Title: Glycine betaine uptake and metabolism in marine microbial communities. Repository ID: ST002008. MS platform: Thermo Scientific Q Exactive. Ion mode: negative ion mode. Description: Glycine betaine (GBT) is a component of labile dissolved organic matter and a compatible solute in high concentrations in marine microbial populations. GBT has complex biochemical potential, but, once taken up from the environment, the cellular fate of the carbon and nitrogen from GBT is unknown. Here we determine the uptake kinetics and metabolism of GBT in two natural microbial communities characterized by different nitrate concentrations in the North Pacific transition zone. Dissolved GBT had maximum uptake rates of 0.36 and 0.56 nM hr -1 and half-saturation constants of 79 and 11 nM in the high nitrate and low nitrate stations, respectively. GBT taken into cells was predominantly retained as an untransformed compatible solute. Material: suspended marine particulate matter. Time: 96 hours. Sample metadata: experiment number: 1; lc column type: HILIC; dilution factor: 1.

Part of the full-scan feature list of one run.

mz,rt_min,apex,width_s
161.046,9.14,8.5e4,14
187.062,9.14,8.3e4,15
183.067,9.14,7.7e4,19
72.008,9.14,7.5e4,20
95.979,9.14,5.9e4,7
157.051,9.16,3.0e5,9
199.170,9.16,6.3e4,11
136.862,9.18,7.3e5,5
180.859,9.18,6.5e5,42
177.859,9.18,5.2e5,17
178.858,9.18,4.9e5,14
174.860,9.18,4.7e5,35
176.858,9.18,3.8e5,21
78.918,9.18,3.5e5,5
182.861,9.18,2.7e5,46
182.856,9.18,2.6e5,10
179.860,9.18,2.2e5,49
179.856,9.18,1.3e5,26
180.855,9.18,1.3e5,39
111.019,9.18,1.2e5,28
128.034,9.18,1.2e5,7
181.857,9.18,1.2e5,8
108.019,9.18,1.2e5,17
146.071,9.18,1.1e5,10
99.925,9.18,9.6e4,6
146.035,9.18,9.2e4,15
184.858,9.18,9.2e4,28
164.035,9.18,8.8e4,6
157.005,9.18,8.7e4,12
165.077,9.18,6.5e4,7
225.089,9.18,5.0e4,19
60.967,9.21,2.6e5,12
256.094,9.21,8.9e4,11
193.050,9.21,6.1e4,9
248.053,9.22,1.3e5,48
270.112,9.22,1.1e5,9
128.009,9.22,5.6e4,34
61.000,9.24,4.1e5,13
137.940,9.24,4.9e4,9
60.870,9.26,3.0e5,20
